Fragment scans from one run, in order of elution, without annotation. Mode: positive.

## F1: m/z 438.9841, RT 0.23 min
major (>25%): 403.0074. moderate (5-25%): 381.0321,80.9476,404.0108,203.0500,382.0237,256.8204,264.8541,261.0122. minor (<5%): 255.0337,340.7987,258.8210,198.8664,340.9868.

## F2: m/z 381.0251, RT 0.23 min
major (>25%): 203.0521,381.0220,80.9481. moderate (5-25%): 198.8625,196.8644,254.8224,82.9445,264.9102,283.0211,256.8217,204.0611,255.0340,138.9052,207.0180.

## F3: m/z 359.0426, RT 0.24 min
major (>25%): 359.0436. moderate (5-25%): 269.0470,301.0403. minor (<5%): 255.0293,315.0509,226.0073,199.9914,257.0518,287.0572,270.0500,204.0208,178.0078,132.0073,302.0519.

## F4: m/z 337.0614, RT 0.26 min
major (>25%): 337.0611. moderate (5-25%): 204.0241,279.0554. minor (<5%): 203.0744,247.0638,233.0497,132.0022,175.0438,178.0067,221.0838,293.0688,217.0561,235.0626,280.0573.

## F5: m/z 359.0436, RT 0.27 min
major (>25%): 359.0441. moderate (5-25%): 269.0471,301.0371,204.0228,199.9881. minor (<5%): 255.0336,257.0410,315.0496,341.0276,134.0200,132.0021,270.0495,262.9772,228.0257.

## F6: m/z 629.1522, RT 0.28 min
major (>25%): 337.0608. moderate (5-25%): 338.0627,315.0802,629.1562. minor (<5%): 204.0263,353.0311,412.9688,203.0518,279.0553,339.0539.

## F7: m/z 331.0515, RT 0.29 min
major (>25%): 331.0516. moderate (5-25%): 305.0667,225.0578,203.0546,269.0411,199.0787. minor (<5%): 183.0440,211.0685,287.0578,279.0863,132.0325,211.9922,156.9138,287.1345.

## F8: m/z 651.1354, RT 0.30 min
major (>25%): 315.0799,359.0416. moderate (5-25%): 651.1343,316.0830,360.0449. minor (<5%): 269.0473,438.9819,403.0057,203.0538,301.0412,199.9894,460.9634,255.0325,337.0623.

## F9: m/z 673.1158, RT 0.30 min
major (>25%): 673.1152,337.0594,315.0805,381.0268. moderate (5-25%): 359.0476,454.9552,203.0512,418.9769,403.0067,456.9488,382.0301. minor (<5%): 375.0170,518.9299,494.9790.

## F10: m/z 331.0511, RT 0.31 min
major (>25%): 331.0530. moderate (5-25%): 305.0640,269.0487,225.0500,287.0538,226.0579,195.0442,243.0697,326.9303. minor (<5%): 143.9966,288.0755,188.7832,288.0378,110.9784.

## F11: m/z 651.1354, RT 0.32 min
major (>25%): 315.0778,359.0458,651.1342. moderate (5-25%): 316.0811,360.0439,403.0075. minor (<5%): 438.9916,269.0474,381.0262,500.9832,555.0259,202.8573,317.0801,126.9740.

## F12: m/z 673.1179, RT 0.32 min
major (>25%): 673.1155,315.0803,337.0608,381.0210. moderate (5-25%): 316.0823,338.0609,254.8240,204.0224,382.0255,203.0549,333.0620,359.0434,332.0578,269.0523.

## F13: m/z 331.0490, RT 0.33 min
major (>25%): 331.0515. moderate (5-25%): 287.0513,305.0638,243.0688,261.0701. minor (<5%): 288.0638,82.9486,169.0309,142.9484,269.0260,121.0038,259.0102,211.0557,312.9521.

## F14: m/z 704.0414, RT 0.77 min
major (>25%): 644.0121. moderate (5-25%): 645.0153,618.7764,161.0432,85.0864,643.9205,217.9240. minor (<5%): 82.9449,528.7274,646.0071,520.0099,480.6650,332.9495,645.6144.

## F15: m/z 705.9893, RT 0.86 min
major (>25%): 644.0108. moderate (5-25%): 645.0059,80.9482,474.8105. minor (<5%): 577.4548,677.9785,579.4289,83.0207,646.0447,468.9922,220.0789,568.1390,642.0591,616.9432.

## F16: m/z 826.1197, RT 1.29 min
major (>25%): 622.0285,205.0951. moderate (5-25%): 188.0747,643.9993,159.0894,472.5042,623.0125,485.0067,626.9478,226.9559,189.0729,206.0918,760.8904,393.9744.

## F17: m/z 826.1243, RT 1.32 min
major (>25%): 622.0279,205.0994,188.0706. moderate (5-25%): 623.0245,621.9651,249.0600,334.7760,645.0064,142.8985,205.0612,540.0113,699.0901,705.9740,268.9573.

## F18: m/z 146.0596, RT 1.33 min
major (>25%): 146.0596,118.0667.

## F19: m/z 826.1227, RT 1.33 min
major (>25%): 622.0279. moderate (5-25%): 205.0977,188.0711,623.0425,249.0574,624.0424,206.0977,732.1649. minor (<5%): 744.5139,676.8771,206.9703,723.9450,733.9156,250.0594.

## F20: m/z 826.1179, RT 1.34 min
major (>25%): 622.0292,205.0976. moderate (5-25%): 623.0270,188.0678,206.0971,189.0763,624.0236,249.0639. minor (<5%): 146.0600,540.0060,644.0168,687.0381,193.0439,485.0668.

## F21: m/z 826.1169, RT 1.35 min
major (>25%): 622.0276,205.0962. moderate (5-25%): 188.0719,623.0480,206.0978,624.0348. minor (<5%): 710.4694,644.0206,431.8492,678.0211,622.9898,630.4448,552.8782,540.0238.

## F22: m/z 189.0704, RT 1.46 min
major (>25%): 146.0604,144.0801,118.0658. moderate (5-25%): 147.0628,170.0585,142.0652,117.0719,143.0735. minor (<5%): 160.0770,131.0471,136.9319,115.0574,160.9227,144.0438.

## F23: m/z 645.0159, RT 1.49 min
major (>25%): 645.0101,430.1185,398.9899,565.0289,249.0596,393.0592,461.0186,494.1071,510.9204. moderate (5-25%): 590.1196,584.7539,642.0019.

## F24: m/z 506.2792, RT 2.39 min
major (>25%): 506.2812. moderate (5-25%): 459.2446,473.2552,129.1023,159.0907,489.3338,335.1898,216.1322,364.7100,488.3232,395.2122,438.9547,424.3901,437.2194.

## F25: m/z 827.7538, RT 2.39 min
major (>25%): 226.1153,644.0197,747.2929,244.1244,827.7620,169.1365,811.6185,810.5820,820.5383,338.1319,240.1021,724.6979,729.8201,770.8643.

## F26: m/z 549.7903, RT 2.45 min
major (>25%): 549.7856,296.1512,110.0707. moderate (5-25%): 271.1819,324.1360,316.0764,498.9310,316.1078,314.9776,494.0276,540.7756,133.0814,246.1076,256.1510.

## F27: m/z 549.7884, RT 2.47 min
major (>25%): 549.7892. moderate (5-25%): 324.1550,297.1497,515.7415,83.0244,132.9747,175.1161,165.0771,345.0720,482.7621,311.0196,363.0108,268.0848,351.1751.

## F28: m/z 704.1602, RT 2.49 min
major (>25%): 644.0110. moderate (5-25%): 645.0062,292.1037,274.0905,204.0839,179.0351,186.0727,694.5195,487.4377,315.0099,230.1368,607.6596,607.9953,232.1224.

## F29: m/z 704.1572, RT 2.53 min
major (>25%): 644.0104,274.0915. moderate (5-25%): 144.0654,292.1007,667.8796,484.7910,645.0269,644.9921,324.9128,172.0627,384.7196,612.8815,643.9201,186.0774.

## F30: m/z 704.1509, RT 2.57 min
major (>25%): 644.0146,645.0130. moderate (5-25%): 204.0863,254.8881,126.0576,477.2304,228.1326. minor (<5%): 428.2023,643.9355,634.8171,300.9558,98.9177,274.0960,455.7466.

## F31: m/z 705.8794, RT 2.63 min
major (>25%): 644.0160. moderate (5-25%): 201.1274,645.0228,643.9298,173.1319,589.9875,200.1390,608.8514,611.6923,519.7764,595.3164,198.1230,613.9728,655.8324.

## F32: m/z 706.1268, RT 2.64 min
major (>25%): 644.0112. moderate (5-25%): 703.9250,645.0130,684.3659,626.3099,537.7738,610.2308,420.2531,455.7450,520.2808,586.9822,254.1517,655.5854,643.9197.

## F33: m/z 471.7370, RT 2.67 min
major (>25%): 86.0976,132.1022,397.1863,296.1491,324.1397. moderate (5-25%): 173.1291,141.0628,375.0049,406.7123,295.1546,469.2363,155.1192,425.9875,470.2153.

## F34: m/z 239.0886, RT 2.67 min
major (>25%): 239.0872. moderate (5-25%): 224.8131,149.0554,214.9887.

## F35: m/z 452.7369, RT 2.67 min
major (>25%): 263.1421,436.3323,232.9330,304.1528,435.3380,227.1761,326.2792,350.1628,322.8412,334.9480,410.9111,301.1155,239.0903,296.9233.

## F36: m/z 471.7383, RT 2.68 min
major (>25%): 86.0966,132.1011,296.1471,453.3340,454.3433,140.0686,371.9251,399.6738,116.9188,347.0051,383.6801,326.1519. moderate (5-25%): 177.0767,324.0597.

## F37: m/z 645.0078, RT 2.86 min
major (>25%): 645.0044,294.6875,584.8028,233.8116,490.8953,83.0235,291.0312,332.8301,581.0538,401.0498,476.8790,142.9289,528.8699,603.0334.

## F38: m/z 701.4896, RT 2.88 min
major (>25%): 644.0104,701.4980. moderate (5-25%): 645.0188,698.6362,585.8527,633.8464,678.7963,412.8864,162.0510,336.1781,430.8549,501.1018,546.7121. minor (<5%): 622.8707.

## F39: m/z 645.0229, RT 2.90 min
major (>25%): 526.9227,120.9861,133.0869,229.0828,396.7583,558.6856,374.8562,466.8544,499.0235,262.9438,493.2342,412.8629,498.8537,115.0358.

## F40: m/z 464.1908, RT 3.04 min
major (>25%): 288.1595,464.1958,203.0696. moderate (5-25%): 289.1604,290.1642. minor (<5%): 271.2021,112.0764,145.1050,416.0089,403.0700,161.0564,272.1187,369.9737,262.9579.

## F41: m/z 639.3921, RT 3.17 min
major (>25%): 639.3983. moderate (5-25%): 203.0801,528.1192,417.8407,273.2192,620.2912,518.3983,594.9363,449.3176,418.1518,554.9979,555.8367,326.8562,475.8120.

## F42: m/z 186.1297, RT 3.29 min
major (>25%): 163.1145,186.1315,181.1270,127.0967. moderate (5-25%): 145.1178,98.1051,165.1162,182.1298,145.0992,145.9541,158.0129,121.1013.

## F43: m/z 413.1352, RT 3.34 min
major (>25%): 142.9391. moderate (5-25%): 413.1407,411.2957,151.0870,212.1559,303.8955,407.9548,271.2072,249.1615,288.9114,198.1353,390.2112,148.9585,286.1248.

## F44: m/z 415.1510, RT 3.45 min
major (>25%): 142.9396,415.1485. moderate (5-25%): 301.2045,371.4163,288.1271,199.1463,281.0262,363.1737,375.2633,339.2390,213.1572,223.0923,155.0545,341.1604.

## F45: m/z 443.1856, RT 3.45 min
major (>25%): 142.9380. moderate (5-25%): 312.9640,441.1903,231.1404,211.0685,410.1512,384.9041,419.2379,252.9065,441.1379,210.1410,367.1102,133.0876,328.8308.

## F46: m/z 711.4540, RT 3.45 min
major (>25%): 711.4554. moderate (5-25%): 478.0352,664.0049,173.8573,689.3539,511.2047,590.1766,629.2083,707.5208,173.0562,317.0876,350.1190,470.2490,689.2320.

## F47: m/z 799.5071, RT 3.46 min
major (>25%): 799.5065. moderate (5-25%): 754.8991,567.8078,639.7217,707.2857,355.2084,294.1933,466.3873,797.4584,623.2064,320.1250,705.1381,743.0502,292.8870.

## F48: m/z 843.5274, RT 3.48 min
major (>25%): 843.5276. moderate (5-25%): 90.9757,722.8870,489.2456,607.2089,710.9124,224.0988,342.7315,507.2909,725.4240,736.6996,724.7795,369.0811,453.1744.

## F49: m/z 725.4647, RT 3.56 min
major (>25%): 725.4702. moderate (5-25%): 403.3607,237.1322,532.9466,410.0813,561.9746,606.1024,154.0851,551.8047,621.0135,429.0200,635.4117,647.7294,448.8742.

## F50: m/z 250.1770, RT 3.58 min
major (>25%): 250.1760. moderate (5-25%): 176.9135,219.0016. minor (<5%): 204.1407,224.0058.

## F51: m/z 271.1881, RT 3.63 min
major (>25%): 271.1900. moderate (5-25%): 255.1602,195.1435,171.1194,88.9489,135.0860,189.0479. minor (<5%): 199.9890.

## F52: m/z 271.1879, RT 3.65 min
major (>25%): 271.1900. moderate (5-25%): 195.1448,230.1381,209.0462,255.1558,264.9961,167.1445. minor (<5%): 137.1371.

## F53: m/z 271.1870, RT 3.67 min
major (>25%): 271.1866,201.0528. moderate (5-25%): 256.2580,232.9276,181.1528,202.0530,253.1937,141.0006,255.1615,252.2283.

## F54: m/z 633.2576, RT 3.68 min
major (>25%): 633.2571,299.1366. moderate (5-25%): 286.1324,455.2115,515.2387,183.0910,300.1456,415.1780,242.1413,333.1420,541.8043,609.8439,311.1398,601.8676.

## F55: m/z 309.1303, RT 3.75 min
major (>25%): 309.1304. moderate (5-25%): 307.1866,261.1380,293.0956,242.9420,303.1810,305.0289,249.1405,298.0914,80.9485,301.1379. minor (<5%): 191.1778.

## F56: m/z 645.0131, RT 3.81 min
major (>25%): 474.9760,257.1131,608.8926,494.3888,510.8336,565.1596,446.0328,449.0955,412.8601,572.9891,204.9151,249.1683,641.3420,465.3071.

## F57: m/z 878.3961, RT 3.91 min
major (>25%): 308.1256,593.2623. moderate (5-25%): 309.1273,326.1404,594.2687. minor (<5%): 327.1338,862.4646,520.7144,568.7690,308.0687,308.1715,585.7680,595.2310,789.7894.

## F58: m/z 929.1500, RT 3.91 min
major (>25%): 644.0056,308.1255. moderate (5-25%): 326.1375,135.0025,646.0164,875.2987,687.0678,229.1176,855.4623,362.1262,722.9268,859.3638,460.8307,306.1250.

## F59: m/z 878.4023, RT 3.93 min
major (>25%): 308.1240,309.1269. moderate (5-25%): 326.1346,343.2222,301.3178,373.2545,191.1255,593.2713,791.0762,167.9269,742.1351,834.9831,308.9461,515.0363.

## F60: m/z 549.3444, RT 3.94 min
major (>25%): 549.3440. moderate (5-25%): 133.0848,251.8480,530.3577,494.0094,449.2782,289.1798,500.9604,143.0541,276.2743,339.9806,293.0686,394.2777,432.8143.

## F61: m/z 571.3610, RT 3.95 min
major (>25%): 571.3552. moderate (5-25%): 87.0628,349.2002,569.3561,401.9771,565.8568,531.0844,361.1273,479.1648,496.8336,537.3353,533.0023,169.1140,228.9903.

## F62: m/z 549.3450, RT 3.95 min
major (>25%): 549.3420. moderate (5-25%): 133.0863,101.0599,89.0592,299.0957,191.1239,547.1631,287.1471,408.1653,231.1325,324.8422,253.0979,387.0065,514.6063.

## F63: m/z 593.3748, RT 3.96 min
major (>25%): 593.3674. moderate (5-25%): 89.0620,308.1230,191.1358,287.1536,147.1105,309.1352,565.3465,532.6573,163.1031,432.7694,590.8688,410.9346,311.2203.

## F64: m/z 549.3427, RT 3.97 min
major (>25%): 549.3463. moderate (5-25%): 89.0593,529.9716. minor (<5%): 437.1401,177.1024,214.1467,123.0455,101.0604,224.0967,175.0970,161.1178,191.1223,243.1177,522.9905.

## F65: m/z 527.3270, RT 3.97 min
major (>25%): 527.3282. moderate (5-25%): 422.8330,133.0859,85.0654,350.7980,497.2033,524.3161,309.1967,331.2215,344.8875,103.0800,287.1201,396.0517,403.2556.

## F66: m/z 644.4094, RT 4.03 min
major (>25%): 177.1131,437.1884,536.8934,89.0618,464.9555,116.9195,203.1224,325.9172,404.0944,483.0946,407.1103,585.2997,151.0920,391.0113.

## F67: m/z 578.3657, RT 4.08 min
major (>25%): 578.3617. moderate (5-25%): 133.0897,89.0591,400.3617,495.3254,546.3671,179.1765,366.2624,439.9727,189.1107,177.1155,103.0806,576.3861,135.0020.

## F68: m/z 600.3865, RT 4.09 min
major (>25%): 542.0337,268.9550,101.0569,346.9986,147.1057,262.9213,468.9014,90.9808,291.0329,314.2110,331.0111,337.2265,117.0895,403.3256.

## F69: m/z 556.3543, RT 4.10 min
major (>25%): 556.3534. moderate (5-25%): 533.3378,440.7336,337.1004,450.8323,118.9886,311.1660,428.9688,452.1205,147.0952,227.1193,426.9416,438.2411,89.0616.

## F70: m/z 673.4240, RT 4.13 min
major (>25%): 673.4287. moderate (5-25%): 369.2234,266.1648,145.1062,205.1552,477.2761,129.0912,292.8737,451.0997,349.0697,614.9924,242.9319,278.9469,372.7667.

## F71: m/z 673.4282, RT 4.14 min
major (>25%): 673.4298. moderate (5-25%): 89.0613,569.1538,194.1181,616.5544,455.2505,85.0665,665.1273,671.3439,434.9005,670.5273,178.8688,374.7459,555.2552.

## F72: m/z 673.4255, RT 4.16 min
major (>25%): 673.4263. moderate (5-25%): 198.1312,507.0533,577.3468,670.3995,89.0599,191.1333,133.0902,568.1891,304.6887,339.0358,576.9064,509.1482,550.9130.

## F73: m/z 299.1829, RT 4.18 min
major (>25%): 299.1833. moderate (5-25%): 100.0736,223.0961,240.8466,245.1960,181.1605,213.0948. minor (<5%): 239.0826.

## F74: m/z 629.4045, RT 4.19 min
major (>25%): 629.3965. moderate (5-25%): 89.0591,441.2071,148.1017,449.9029,613.3002,515.1346,421.2252,147.0996,123.1163,412.3693,164.9197,194.9373,597.2889.

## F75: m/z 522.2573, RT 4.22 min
major (>25%): 481.2321,522.2576,461.2019,385.2782,463.2197. moderate (5-25%): 462.2145,194.1217,519.8325,482.2346,336.2856,133.1021,519.3181,145.1028,481.1589.

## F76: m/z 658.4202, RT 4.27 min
major (>25%): 658.4143. moderate (5-25%): 380.2421,210.9966,187.1137,259.1481,328.1196,656.0065,245.1508,622.4047,89.0576,345.1444,389.1563,570.1957,516.7204.

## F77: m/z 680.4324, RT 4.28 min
major (>25%): 680.4281. moderate (5-25%): 636.9290,622.0261,226.9390,610.5081,208.1250,528.5262,294.8843,385.2395,419.2084,627.9854,632.9874,649.2188,400.2028.

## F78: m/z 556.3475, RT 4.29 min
major (>25%): 556.3517. moderate (5-25%): 554.0084,453.2774,507.3119,233.1334,147.1069,208.1300,365.1432,554.3232,273.1696,509.2657,103.0710,320.9101,554.1007.

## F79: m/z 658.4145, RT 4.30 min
major (>25%): 658.4134. moderate (5-25%): 147.0993,605.0247,191.1300,205.0269,656.4095,372.9763,518.3411,531.9764,217.1749,447.1832,655.9281,309.9888,572.7482.

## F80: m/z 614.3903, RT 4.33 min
major (>25%): 614.3950. moderate (5-25%): 607.5215,525.9575,611.8908,555.0547,204.1693,529.0162,193.1130,297.6842,117.0513,558.0451,492.6993,571.1211,611.3628.

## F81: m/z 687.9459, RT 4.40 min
major (>25%): 347.9023,158.0913,256.8174,443.1305,393.1632,402.9889,527.7866,684.9374,574.8721,460.0339,400.8703,672.3531,401.2626,522.3547.

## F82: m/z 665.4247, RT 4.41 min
major (>25%): 665.4288. moderate (5-25%): 227.1572,221.0962,582.8010,514.8400,531.0518,546.9722,219.1443,415.1057,569.0957,510.7721,315.1850,622.0184,501.1464.

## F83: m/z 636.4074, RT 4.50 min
major (>25%): 636.4036. moderate (5-25%): 521.2911,133.0858,147.1018,192.9491,583.7958,87.0443,159.1447,586.3286,396.8322,572.2964,263.1845,466.8840,601.2189.

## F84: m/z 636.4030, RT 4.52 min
major (>25%): 636.4037. moderate (5-25%): 133.0874,606.8951,89.0593,337.2342,503.8799,233.0592,613.0571,504.7867,452.9227,460.2297,308.1891,101.0976,326.9385.

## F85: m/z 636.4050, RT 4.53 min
major (>25%): 636.4043. moderate (5-25%): 584.3492,89.0607,147.1022,633.9320,133.0879,159.1365,251.1924,512.9308,160.9671,296.1940,401.2268,161.1218,563.2635.

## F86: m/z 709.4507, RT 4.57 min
major (>25%): 709.4521. moderate (5-25%): 343.1758,145.0837,707.4443,147.0983,705.4808,663.9758,412.9652,265.2526,317.1181,497.1548,563.1115,672.4410,203.1600.

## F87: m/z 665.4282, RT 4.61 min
major (>25%): 665.4258,147.1038. moderate (5-25%): 237.1605,663.4332,622.0259,623.4080,116.0817,131.0673,194.1070,82.9474,83.0195,605.2753,103.0738,161.1158.

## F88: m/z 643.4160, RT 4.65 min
major (>25%): 643.4135. moderate (5-25%): 219.1679,396.0907,159.1180,526.9733,256.1646,601.4407,632.1320,479.9425,381.8136,370.8261,447.3396,565.2433,216.8340.

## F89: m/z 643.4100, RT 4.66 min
major (>25%): 643.4133. moderate (5-25%): 375.1252,501.3268,223.1689,89.0577,351.2177,140.0741,583.2419,584.8002,606.3002,310.9199,588.9323,133.0855,205.1409.

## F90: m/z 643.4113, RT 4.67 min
major (>25%): 643.4182,193.1333,191.1317,342.1230,464.6623. moderate (5-25%): 131.0668,271.1421,640.3549,641.3426,164.1093,266.1685,301.1251,413.9490,433.9657.

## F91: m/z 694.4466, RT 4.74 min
major (>25%): 694.4434. moderate (5-25%): 115.1125,245.1563,280.1121,243.1508,337.2351,494.9692,159.1395,652.1436,692.5494,322.0125,352.8958,422.8444,633.0354.

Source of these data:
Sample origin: Homo sapiens
Mass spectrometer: maXis
Study: DrugMetabolism
